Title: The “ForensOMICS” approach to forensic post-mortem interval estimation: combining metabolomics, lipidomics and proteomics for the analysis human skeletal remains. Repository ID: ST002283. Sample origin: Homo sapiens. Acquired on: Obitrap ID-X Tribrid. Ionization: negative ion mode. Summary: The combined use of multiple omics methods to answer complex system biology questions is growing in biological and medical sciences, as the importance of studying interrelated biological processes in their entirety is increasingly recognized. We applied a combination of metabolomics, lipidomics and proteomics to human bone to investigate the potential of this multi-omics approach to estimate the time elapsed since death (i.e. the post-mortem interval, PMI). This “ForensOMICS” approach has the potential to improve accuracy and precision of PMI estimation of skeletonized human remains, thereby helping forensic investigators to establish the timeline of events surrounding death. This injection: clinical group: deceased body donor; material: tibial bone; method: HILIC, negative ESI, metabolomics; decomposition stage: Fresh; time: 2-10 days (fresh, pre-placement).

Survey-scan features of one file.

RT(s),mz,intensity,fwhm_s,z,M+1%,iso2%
159,634.344,3.1e4,5,-,-,-
159,488.321,2.9e4,7,-,-,-
160,405.172,1.3e5,4,1,26,-
160,751.607,1.1e5,4,1,47,23
160,620.352,6.3e4,6,1,25,-
160,454.327,5.5e4,5,1,31,-
160,444.298,3.6e4,4,-,-,-
160,531.371,3.5e4,8,-,-,-
160,471.317,3.3e4,5,-,-,-
161,367.157,1.2e5,5,1,23,-
161,675.387,6.3e4,12,-,-,-
161,445.258,5.5e4,10,-,-,-
161,373.234,5.3e4,5,-,-,-
161,709.560,4.7e4,6,-,-,-
161,538.349,4.1e4,7,-,-,-
161,604.384,3.1e4,5,1,53,-
161,635.358,3.5e4,4,-,-,-
161,599.505,3.1e4,5,1,37,-
162,407.289,3.1e4,4,-,-,-
162,578.866,3.0e4,10,-,-,-
162,370.159,3.0e4,56,-,-,-
162,832.944,2.8e4,7,-,-,-
162,438.298,4.5e4,4,-,-,-
163,807.152,9.2e4,5,1,63,60
163,1067.013,7.4e4,9,-,-,-
163,731.155,7.3e4,5,1,68,46
163,773.376,4.4e4,7,-,-,-
163,399.273,3.9e4,9,-,-,-
163,676.390,3.8e4,8,-,-,-
163,878.949,3.4e4,8,-,-,-
163,730.327,3.3e4,7,2,49,-
163,412.121,3.1e4,7,-,-,-
163,739.534,3.0e4,6,-,-,-
164,464.312,3.8e4,5,-,-,-
164,559.344,5.5e4,8,1,37,-
164,510.879,4.5e4,9,-,-,-
164,650.866,3.2e4,6,-,-,-
165,442.892,5.6e4,10,-,-,-
165,772.374,5.4e4,8,-,-,-
165,374.905,4.5e4,10,-,-,-
166,1107.566,3.8e4,2,1,78,-
166,530.368,5.8e4,10,-,-,-
166,461.220,3.8e4,5,-,-,-
167,403.322,1.5e5,4,1,28,-
167,988.984,1.0e5,6,-,-,-
167,400.279,8.6e4,3,-,-,-
167,521.081,5.8e4,4,1,24,-
167,983.561,5.7e4,3,1,63,36
167,697.487,4.1e4,7,-,-,-
167,597.195,4.1e4,4,-,-,-
167,374.326,3.8e4,5,-,-,-
167,665.182,3.3e4,4,-,-,-
167,516.313,1.5e5,4,1,33,-
167,993.590,1.4e5,4,1,69,-
167,484.329,8.3e4,3,-,-,-
167,648.368,7.4e4,5,-,-,-
167,509.349,6.9e4,5,-,-,-
167,1113.016,5.5e4,4,-,-,-
167,558.330,4.4e4,5,-,-,-
167,1010.580,4.2e4,3,1,74,-
167,620.324,3.9e4,5,-,-,-
167,396.257,3.4e4,3,-,-,-
167,626.318,3.4e4,3,-,-,-
167,393.293,3.2e4,2,-,-,-
167,513.400,3.1e4,5,-,-,-
168,399.250,1.4e5,5,1,30,-
168,735.576,1.2e5,4,1,66,21
168,373.261,1.0e5,4,1,37,-
168,439.352,9.3e4,5,-,-,-
168,630.399,8.6e4,3,1,41,-
168,402.284,7.5e4,4,-,-,-
168,473.306,7.1e4,19,1,33,-
168,370.242,7.0e4,5,-,-,-
168,395.242,7.0e4,4,-,-,-
168,561.377,6.4e4,8,1,42,-
168,411.268,6.3e4,4,-,-,-
168,423.143,5.8e4,4,-,-,-
168,806.623,5.3e4,16,-,-,-
168,441.279,5.2e4,4,-,-,-
168,468.342,4.8e4,5,-,-,-
168,409.289,4.6e4,3,-,-,-
168,944.662,4.5e4,3,-,-,-
168,467.237,4.5e4,4,-,-,-
168,553.394,4.3e4,4,-,-,-
168,705.583,4.0e4,3,-,-,-
168,402.325,3.9e4,4,-,-,-
168,394.306,3.7e4,4,-,-,-
168,718.363,3.6e4,13,-,-,-
168,456.342,3.5e4,7,-,-,-
168,559.305,3.5e4,5,-,-,-
168,453.332,2.9e4,10,-,-,-
169,439.282,1.4e5,4,-,-,-
169,440.283,1.1e5,4,-,-,-
169,600.373,9.3e4,15,-,-,-
169,353.162,9.1e4,5,-,-,-
169,594.395,7.5e4,3,-,-,-
169,475.341,7.4e4,5,-,-,-
169,373.239,6.9e4,5,-,-,-
169,582.878,6.8e4,4,3,71,-
169,572.342,5.9e4,15,1,38,-
